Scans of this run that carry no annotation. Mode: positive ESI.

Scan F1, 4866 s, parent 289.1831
strong (>30%): 229.0681 271.1800
medium (5-30%): 135.1726 205.1468 217.9878 227.2099 241.9061 247.0695 272.1380 272.9999

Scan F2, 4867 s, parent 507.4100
strong (>30%): 255.2648 448.4107 489.4918 490.6524
medium (5-30%): 237.2772 252.9821 447.4416 449.7678 453.4837 462.4552

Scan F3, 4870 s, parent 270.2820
strong (>30%): 158.1383
medium (5-30%): 234.2756 252.1781 253.1562
weak (<5%): 214.0770 228.1225

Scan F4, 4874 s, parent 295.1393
strong (>30%): 277.2123
medium (5-30%): 207.0521 235.0164 237.1381 252.1221 253.1383 259.2791 263.2888 267.1886 278.2632

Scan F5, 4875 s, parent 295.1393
strong (>30%): 277.1465
medium (5-30%): 149.1748 183.1077 207.1835 235.1500 237.1854 253.1666 259.2643 263.2785 278.2022

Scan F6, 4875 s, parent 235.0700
strong (>30%): 157.0006 193.0220
medium (5-30%): 108.9275 132.9641 175.0115 235.0696
weak (<5%): 128.9691

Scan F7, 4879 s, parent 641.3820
strong (>30%): 195.0108 283.2953 581.6903 584.3456 598.4625 606.5024 623.6370 624.6156
medium (5-30%): 201.1070 571.7883

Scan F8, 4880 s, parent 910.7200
strong (>30%): 482.4395 637.8204 638.4881 654.8083 682.5931 817.6267 830.6044 872.7198 884.1436 892.9611

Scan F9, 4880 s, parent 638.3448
strong (>30%): 582.2513
medium (5-30%): 393.0888 394.0934 525.1862 526.1882 581.2477
weak (<5%): 311.2984

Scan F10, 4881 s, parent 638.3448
strong (>30%): 582.2669
medium (5-30%): 581.1224 620.6360 621.3810
weak (<5%): 526.3087 583.1683

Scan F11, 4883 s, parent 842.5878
strong (>30%): 440.2837 551.6292 588.6045 716.6449 753.6012 795.7358 806.7660 824.1532 824.9390 825.8085

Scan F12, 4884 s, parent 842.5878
strong (>30%): 493.5212 516.6052 531.4136 570.6569 587.5701 795.6826 823.9297 824.7152 825.7054 826.6527

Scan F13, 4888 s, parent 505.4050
strong (>30%): 445.3345 488.4648
medium (5-30%): 235.2097 255.1747 311.1066 447.3971 463.4750 471.7119 478.4041 496.9528

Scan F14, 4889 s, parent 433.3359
strong (>30%): 127.0312 141.0481 148.9698 275.0587 289.1684 293.0881
medium (5-30%): 99.0433 307.1949 320.9823 322.8667

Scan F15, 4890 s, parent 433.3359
strong (>30%): 85.0317 127.0846 141.0909 275.1006 289.0556
medium (5-30%): 293.1546 307.2004 320.9141 322.9126 416.2840

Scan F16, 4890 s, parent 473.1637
strong (>30%): 195.0378 237.0850
medium (5-30%): 116.9688 150.1428 222.7971 250.9317 277.7829 295.7049 447.8528

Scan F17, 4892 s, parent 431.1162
strong (>30%): 98.9852
medium (5-30%): 208.9552 210.9521 316.9283
weak (<5%): 237.0875 361.0280 413.0814

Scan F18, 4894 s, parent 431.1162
strong (>30%): 237.0521 320.8988
medium (5-30%): 125.1612 208.9492 318.9651 343.0580 371.0964 375.1431 413.3922 414.2118

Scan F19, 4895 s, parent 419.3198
strong (>30%): 127.1262 149.1025 275.2450 401.3687
medium (5-30%): 113.1044 141.0646 261.1960 289.2341 293.1874 307.3763

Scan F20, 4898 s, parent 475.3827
strong (>30%): 141.1218 457.3904
medium (5-30%): 149.0659 155.1588 289.1595 303.2270 317.2404 335.2759 419.2882 458.3677

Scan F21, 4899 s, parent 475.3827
strong (>30%): 289.2120 303.2021 307.2785 317.2794 321.3709 419.3179 457.3324
medium (5-30%): 141.1745 155.2047 239.1024

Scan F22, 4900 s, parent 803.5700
strong (>30%): 219.1339 220.1382 709.2865 785.0704 785.9540 786.6853
medium (5-30%): 513.3318 546.6714 729.4495 767.9653

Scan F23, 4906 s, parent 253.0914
strong (>30%): 192.9780 195.0549 210.9863 235.1977
medium (5-30%): 133.1328 175.0335 197.1501 207.0529 217.1984 221.2285

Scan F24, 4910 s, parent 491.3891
strong (>30%): 473.3535 474.5113
medium (5-30%): 341.1483 361.2555 403.1311 431.3646 433.4207 434.8127 455.3937 482.9428

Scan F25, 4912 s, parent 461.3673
strong (>30%): 85.0861 99.0556 141.0152 155.0532 289.0877 303.0417 307.1317 321.1078
medium (5-30%): 83.0584 148.9844

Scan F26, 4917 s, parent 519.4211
strong (>30%): 501.5302 502.3845
medium (5-30%): 177.1727 283.3271 311.3360 378.3992 407.3669 459.3762 475.3760 503.3050

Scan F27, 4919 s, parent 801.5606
strong (>30%): 219.1337
medium (5-30%): 203.0708 728.4891 783.8055 784.6757
weak (<5%): 782.7227

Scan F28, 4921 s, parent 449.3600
strong (>30%): 141.0887 142.0867 289.0514 290.1419 291.1324 308.2050 309.1949
medium (5-30%): 86.0950 143.0461 431.4049

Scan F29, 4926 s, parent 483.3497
strong (>30%): 329.2464 343.2649 465.4120 466.3370
medium (5-30%): 227.0828 370.3746 423.1020 424.0958 437.4455 474.9904

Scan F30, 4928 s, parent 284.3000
strong (>30%): 158.1347 249.2300 256.2326 267.2560
medium (5-30%): 126.9937 142.1606 214.2125 224.1392 225.1960 266.2368

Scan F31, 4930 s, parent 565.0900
strong (>30%): 371.0471 509.1538 547.5565
medium (5-30%): 271.1985 281.3409 327.3601 335.2330 453.2665 546.6473 548.2497

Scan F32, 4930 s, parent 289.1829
strong (>30%): 172.9733 174.9160
medium (5-30%): 106.0872 116.9101 121.0298 125.0009 144.9416 190.9841 224.9677 229.0360

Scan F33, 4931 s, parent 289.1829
strong (>30%): 229.0759 247.1660 271.2249
medium (5-30%): 106.1104 149.1183 230.0370 231.0123 253.1755 261.2014 272.1886

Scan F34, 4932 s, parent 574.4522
strong (>30%): 127.9941 292.9929 434.2390 447.2550 514.4360 539.2105 556.5828 557.4874
medium (5-30%): 433.1147 462.0148

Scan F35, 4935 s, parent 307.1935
strong (>30%): 148.9449 167.0882 289.1477
medium (5-30%): 85.0698 141.1694 205.1554 231.2036 265.2198 271.1645 290.2029

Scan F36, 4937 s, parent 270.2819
strong (>30%): 158.1332
medium (5-30%): 228.1964 234.2008 252.1804
weak (<5%): 194.9585 210.2010 238.2338

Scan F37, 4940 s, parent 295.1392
strong (>30%): 277.2079
medium (5-30%): 221.2193 234.9721 237.1208 239.1662 249.0086 253.1141 259.2879 263.3110 278.0240

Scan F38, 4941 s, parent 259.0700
strong (>30%): 259.0676
medium (5-30%): 114.9146 156.9619 217.0199
weak (<5%): 121.0293 168.8260 175.1136 203.1069 229.8669 241.1602

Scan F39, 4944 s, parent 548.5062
strong (>30%): 475.4750 530.5458 531.5244
medium (5-30%): 149.0945 309.2683 312.2980 408.2423 474.8497 488.3191 532.2444

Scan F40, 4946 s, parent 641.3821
strong (>30%): 194.9366 565.2027 597.4512 622.8589 623.5939 624.5635
medium (5-30%): 473.2436 563.4326 583.2785 632.6031

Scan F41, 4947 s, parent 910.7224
strong (>30%): 421.0303 593.3670 609.8140 627.7260 628.6213 656.9153 697.6100 699.3793 734.7948 892.9808

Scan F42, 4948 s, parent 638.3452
strong (>30%): 526.1882 582.2514
medium (5-30%): 337.0269 393.0884 394.0950 525.1901 581.2473
weak (<5%): 283.2639 311.2962

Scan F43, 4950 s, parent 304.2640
strong (>30%): 286.3000 287.2759
medium (5-30%): 204.2126 222.2155 243.1591 244.2780 245.0953 248.1956 259.2136 269.2686

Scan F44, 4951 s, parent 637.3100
strong (>30%): 581.2488 637.3113
medium (5-30%): 525.1849
weak (<5%): 393.0903

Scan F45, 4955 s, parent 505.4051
strong (>30%): 487.3681 488.3349
medium (5-30%): 227.1063 235.1992 417.1326 431.2323 445.3189 447.2892 463.5103 477.4893

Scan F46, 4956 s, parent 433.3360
strong (>30%): 85.0814 127.0585 141.0510 275.0382 289.1031 293.1088
medium (5-30%): 99.1068 148.9258 307.2477 320.9125

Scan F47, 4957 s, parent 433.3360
strong (>30%): 85.0967 127.0688 275.0994 289.0470
medium (5-30%): 99.0716 293.2220 307.2654 320.9005 322.9512 415.4443

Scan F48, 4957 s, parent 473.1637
strong (>30%): 195.0380 237.0853
medium (5-30%): 116.9688 151.1279 179.0428 379.0571 435.3111

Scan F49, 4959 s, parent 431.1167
strong (>30%): 98.9852
medium (5-30%): 208.9551 210.9521 316.9297 413.0820
weak (<5%): 195.0363 311.2949 361.0281

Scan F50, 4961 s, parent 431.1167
strong (>30%): 237.0782 318.9363 320.8274 342.9954 413.2561
medium (5-30%): 209.1643 273.1411 371.2215 375.2000 414.1473

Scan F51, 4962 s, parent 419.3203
strong (>30%): 127.0970 148.9530 275.2417
medium (5-30%): 141.0729 261.1466 289.2113 293.1039 358.9791 401.2849 402.3098

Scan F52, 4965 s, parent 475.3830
strong (>30%): 99.1041 141.1251 155.1073 169.1879 289.2180 303.2650 307.3120 317.3381 321.2374 457.3533

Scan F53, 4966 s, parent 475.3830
strong (>30%): 141.1146 155.1702 289.1307 303.1759 307.2296 317.1926 457.4398
medium (5-30%): 85.1118 321.2906 419.4445

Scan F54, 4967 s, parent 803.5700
strong (>30%): 219.1549 220.2340 785.7137 786.4584
medium (5-30%): 221.2160 384.0797 709.2987 710.2156 767.8760 784.8464

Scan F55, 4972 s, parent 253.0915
strong (>30%): 192.9742 211.0055 235.1317
medium (5-30%): 169.0048 176.9458 194.9107 197.1278 207.2321 217.1963 225.1888

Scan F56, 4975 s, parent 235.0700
strong (>30%): 157.0008 193.0223
medium (5-30%): 108.9275 132.9642 175.0117 235.0699
weak (<5%): 116.9691 128.9692

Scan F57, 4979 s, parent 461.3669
strong (>30%): 99.0642 141.0623 155.0766 289.1225 303.0810 307.2059 321.2018
medium (5-30%): 85.0567 149.0183 443.4278

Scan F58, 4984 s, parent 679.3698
strong (>30%): 661.4634 662.5334
medium (5-30%): 233.1968 465.4560 574.3834 619.5228 620.1431 623.4802 637.4224 643.6141

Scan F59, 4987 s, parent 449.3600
strong (>30%): 85.1168 141.1195 142.0889 289.2040 290.1632 291.0932 308.1756 309.1148
medium (5-30%): 99.1377 431.3702

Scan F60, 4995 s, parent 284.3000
strong (>30%): 249.2972 256.2329 267.3266
medium (5-30%): 127.1667 222.9486 224.1935 266.1989
weak (<5%): 170.1729 172.1555 242.2765

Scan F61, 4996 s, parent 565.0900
strong (>30%): 371.0046 509.1931
medium (5-30%): 271.2203 279.1578 309.3188 335.0903 453.2196 505.4251 547.4123 548.2612

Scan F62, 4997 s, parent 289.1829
strong (>30%): 172.9733 174.9163
medium (5-30%): 106.0871 116.9100 121.0299 162.9752 173.9738 190.9834 224.9667 229.0354

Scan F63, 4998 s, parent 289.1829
strong (>30%): 228.9820 243.2341 271.2068
medium (5-30%): 107.1363 109.1036 205.0576 229.9952 233.0986 247.1762 272.1255

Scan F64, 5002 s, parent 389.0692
strong (>30%): 371.2241 372.1920
medium (5-30%): 152.9221 193.1324 205.1173 277.1832 304.8638 329.1477 345.2474 347.2396

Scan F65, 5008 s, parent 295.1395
strong (>30%): 277.1985
medium (5-30%): 149.1045 207.0714 235.1572 237.1101 249.1538 253.2332 259.1656 263.2173 278.2879

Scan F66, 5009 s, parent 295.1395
strong (>30%): 277.2971
medium (5-30%): 235.1266 237.1108 239.2036 249.2122 253.2058 259.1357 263.2804 267.1525 278.2957

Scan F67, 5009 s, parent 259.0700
strong (>30%): 259.0675
medium (5-30%): 156.9617 217.0197
weak (<5%): 114.9146 116.9687 128.9517 175.1146 229.0961 240.2748 241.1613

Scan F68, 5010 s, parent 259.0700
strong (>30%): 227.2298 241.1044 242.2252
medium (5-30%): 115.0250 147.1150 157.1392 175.0924 199.1488 217.1837 224.1299

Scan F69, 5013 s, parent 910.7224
strong (>30%): 850.6666 892.9976
medium (5-30%): 416.2777 466.4235 605.2716 717.2788 779.3153 818.0577 823.3699 868.8767

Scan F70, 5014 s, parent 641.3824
strong (>30%): 195.1016 283.2728 581.1736 623.6075 624.6030
medium (5-30%): 435.0997 493.3529 577.5718 622.6383 625.3271

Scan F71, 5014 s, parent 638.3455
strong (>30%): 526.1889 582.2509
medium (5-30%): 393.0907 394.0950 525.1839 581.2474
weak (<5%): 311.2957 337.0280

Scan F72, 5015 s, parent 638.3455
strong (>30%): 582.2815
medium (5-30%): 581.3149 583.3027 620.7433 621.4459
weak (<5%): 311.3127 526.2472

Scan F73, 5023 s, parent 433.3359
strong (>30%): 85.0622 127.0981 141.1002 275.1471 289.1120 307.1820 320.9316
medium (5-30%): 148.9750 293.2055 322.9511

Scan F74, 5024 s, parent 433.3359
strong (>30%): 127.0886 141.0986 275.0933 289.0558 293.1394
medium (5-30%): 99.1067 149.0096 307.1918 320.9198 415.3376

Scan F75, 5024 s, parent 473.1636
strong (>30%): 195.0377 237.0852
medium (5-30%): 116.9690 145.1244 223.9345 307.7748 313.8598 320.3911 392.7220 400.6736

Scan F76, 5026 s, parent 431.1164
strong (>30%): 98.9852
medium (5-30%): 208.9552 210.9516 311.2966 316.9288 361.0303 413.0829
weak (<5%): 239.1514 278.7704

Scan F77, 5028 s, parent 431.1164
strong (>30%): 237.0223 320.8653 413.2791
medium (5-30%): 209.0247 211.0714 311.3137 319.0102 343.1241 371.1682 414.2982

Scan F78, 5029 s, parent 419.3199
strong (>30%): 127.0861 149.0671 275.0711 289.1203
medium (5-30%): 293.1245 307.2908 363.1927 373.3063 401.2926 402.3487

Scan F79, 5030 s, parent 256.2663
strong (>30%): 196.1247 238.1886 239.0616
medium (5-30%): 136.9811 141.0401 179.9629 192.1466 197.1782 212.1507 220.1244

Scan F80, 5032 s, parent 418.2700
strong (>30%): 165.0025 251.1187 358.3343 362.2141 400.2952 401.3040
medium (5-30%): 237.1553 354.9701 359.1217 376.2629

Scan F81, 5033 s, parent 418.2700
strong (>30%): 165.0230 166.0237 251.1526 328.0387 358.3202 362.1618 400.2561 401.2108
medium (5-30%): 173.1470 359.1644

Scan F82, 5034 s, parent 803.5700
strong (>30%): 219.2423 220.1981 785.7223 786.7096
medium (5-30%): 616.7892 709.3407 730.4559 745.8616 767.0889 767.9431

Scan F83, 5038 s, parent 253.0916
strong (>30%): 192.9621 210.9454 235.1175
medium (5-30%): 59.0462 151.0464 169.0236 195.0522 197.1034 221.1995 225.2375

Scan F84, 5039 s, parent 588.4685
strong (>30%): 142.1159 530.2139 570.3173 571.4634
medium (5-30%): 128.0431 190.1091 383.3188 461.3913 528.0418 553.6334

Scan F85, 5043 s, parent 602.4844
strong (>30%): 584.5068 585.5192
medium (5-30%): 156.0948 279.8065 313.2663 346.3155 525.4340 544.3766 559.2934 566.1328

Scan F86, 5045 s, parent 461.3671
strong (>30%): 85.0906 99.0677 141.1068 155.0952 289.1207 303.1293 307.2685 321.2206
medium (5-30%): 148.9778 443.4309

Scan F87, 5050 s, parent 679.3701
strong (>30%): 661.5353 662.5546
medium (5-30%): 423.4419 437.5135 451.3755 469.4066 549.5208 603.3092 607.5840 619.6749

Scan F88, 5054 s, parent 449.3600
strong (>30%): 85.1182 141.1040 142.1484 290.1347 291.2111 309.1186
medium (5-30%): 86.1230 289.1746 308.2043 431.3950

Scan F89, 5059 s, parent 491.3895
strong (>30%): 455.1313 473.3755
medium (5-30%): 311.2924 417.4021 431.2519 434.4022 449.7527 452.9836 474.4224 483.3427

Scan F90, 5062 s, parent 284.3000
strong (>30%): 158.1711 249.2350 256.2725 267.2391
medium (5-30%): 127.1664 214.2219 228.1683 247.2679 248.2935 266.1905

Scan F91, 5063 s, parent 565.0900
strong (>30%): 371.0420 509.1673 547.5586
medium (5-30%): 281.3372 309.3141 327.3757 335.1663 453.0938 546.7028 548.5352

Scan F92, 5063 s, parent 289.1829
strong (>30%): 172.9731 174.9162
medium (5-30%): 98.9854 106.0875 116.9099 144.9413 162.9750 190.9839 224.9688 229.0362

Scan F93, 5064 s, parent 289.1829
strong (>30%): 228.9962 271.2332
medium (5-30%): 97.0082 106.0525 111.0954 175.2081 187.0685 191.1454 229.9646 247.1149

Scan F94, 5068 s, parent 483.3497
strong (>30%): 465.3764
medium (5-30%): 227.0501 329.1804 343.2834 345.1715 423.2968 426.0474 447.3886 466.4985 474.8062

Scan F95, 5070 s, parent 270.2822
strong (>30%): 158.1326
medium (5-30%): 210.2171 252.2236 253.2185

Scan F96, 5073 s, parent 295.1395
strong (>30%): 277.1546 278.1926
medium (5-30%): 207.1626 209.1986 235.0839 237.2351 249.2520 253.2189 259.2540 263.2295

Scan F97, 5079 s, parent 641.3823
strong (>30%): 195.0818 583.9994 623.4966 624.4749
medium (5-30%): 283.2523 527.4878 541.4858 581.3441 585.2516 633.1341

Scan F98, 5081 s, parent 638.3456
strong (>30%): 526.1885 582.2512
medium (5-30%): 393.0903 394.0931 525.1854 581.2476
weak (<5%): 283.2638 311.2947 337.0244

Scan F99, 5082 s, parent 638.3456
strong (>30%): 582.2583
medium (5-30%): 581.2275 583.2563 621.2062
weak (<5%): 526.1570

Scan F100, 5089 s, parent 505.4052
strong (>30%): 445.4168 487.4370 488.3325
medium (5-30%): 253.2662 335.2883 449.5176 455.6532 462.4525 469.3061 478.4293

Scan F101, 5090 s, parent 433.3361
strong (>30%): 85.0793 127.0500 141.0770 275.0755 289.0446 293.1587 307.1872
medium (5-30%): 148.9295 320.9449 415.2704

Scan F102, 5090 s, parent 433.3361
strong (>30%): 127.0823 141.0964 275.0939 289.1338 293.1434 307.1887
medium (5-30%): 99.1074 149.0412 415.3466 433.3426

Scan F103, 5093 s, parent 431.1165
strong (>30%): 98.9852
medium (5-30%): 195.0373 208.9552 210.9521 316.9280 361.0289 413.0825
weak (<5%): 149.0256 311.2975 320.9168

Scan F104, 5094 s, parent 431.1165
strong (>30%): 237.1083 318.9686 320.8595 413.3884
medium (5-30%): 209.0322 343.0876 371.2021 375.2627 412.7527 414.2343

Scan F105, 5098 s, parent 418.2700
strong (>30%): 358.2221 362.1800 400.2550 401.2569
medium (5-30%): 164.9838 251.1326 304.8097 330.1594 361.0774 376.1839

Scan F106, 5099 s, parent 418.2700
strong (>30%): 166.0492 237.0454 251.2051 358.1657 361.1195 361.9791 372.3530 400.3068 401.1722
medium (5-30%): 300.0764

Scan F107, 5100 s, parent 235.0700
strong (>30%): 157.0006 193.0221
medium (5-30%): 132.9642 175.0115 235.0698
weak (<5%): 108.9276 116.9689 128.9693

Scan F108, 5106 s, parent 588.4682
strong (>30%): 142.1446 570.5387 571.4865
medium (5-30%): 422.1989 445.3083 528.5723 542.9518 544.2534 552.0670 561.4122

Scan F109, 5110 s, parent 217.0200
strong (>30%): 155.0128 157.1135 173.0377 199.1319
medium (5-30%): 111.1313 119.0838 129.0886 141.0697 157.9025 184.9986

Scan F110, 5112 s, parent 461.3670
strong (>30%): 99.0754 141.0699 155.0695 289.0780 303.1273 307.2357 321.2769
medium (5-30%): 83.1041 149.0227 443.3979

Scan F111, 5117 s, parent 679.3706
strong (>30%): 661.4763 662.4811
medium (5-30%): 381.3212 451.3011 485.6932 489.5969 505.7428 619.6288 621.0490 628.4427

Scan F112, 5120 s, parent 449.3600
strong (>30%): 85.0698 99.1139 141.0784 142.0700 289.1115 290.1342 291.1029 308.3017 309.2286 431.2767

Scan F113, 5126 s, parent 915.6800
strong (>30%): 307.1951 342.8672 631.7006 749.6134 770.3766 839.4128 843.2997 862.0082 881.6199 898.0420

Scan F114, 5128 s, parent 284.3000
strong (>30%): 158.2019 249.2235 256.2239 267.2511
medium (5-30%): 140.1221 142.1680 223.0264 224.2267 247.2841 266.2401

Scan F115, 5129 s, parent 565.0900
strong (>30%): 371.0994 509.1836 547.6422
medium (5-30%): 271.2332 309.3521 328.3131 335.1514 453.0859 546.5741 548.4514

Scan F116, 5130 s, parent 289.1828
strong (>30%): 172.9734 174.9160
medium (5-30%): 98.9856 106.0875 116.9102 121.0298 125.0009 162.9747 190.9835 229.0352

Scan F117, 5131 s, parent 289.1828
strong (>30%): 229.0078 271.1908
medium (5-30%): 106.1311 166.0550 169.0384 207.1488 230.1505 247.1712 253.1921 272.1772

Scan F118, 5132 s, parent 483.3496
strong (>30%): 329.1307 343.2465 465.4581 466.4497
medium (5-30%): 227.1321 397.2961 423.2214 427.2402 447.2028 477.5136

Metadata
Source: Mus musculus
Mass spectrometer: LTQ Orbitrap Velos
Preparation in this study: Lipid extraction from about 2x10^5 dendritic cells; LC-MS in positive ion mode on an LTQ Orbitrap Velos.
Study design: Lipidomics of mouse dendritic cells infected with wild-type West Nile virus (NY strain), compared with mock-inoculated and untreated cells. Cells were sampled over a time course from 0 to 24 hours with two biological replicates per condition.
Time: 4 h
Treatment: West Nile virus wild type (WNV-NY)
Method: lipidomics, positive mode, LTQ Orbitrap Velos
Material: dendritic cells
Project: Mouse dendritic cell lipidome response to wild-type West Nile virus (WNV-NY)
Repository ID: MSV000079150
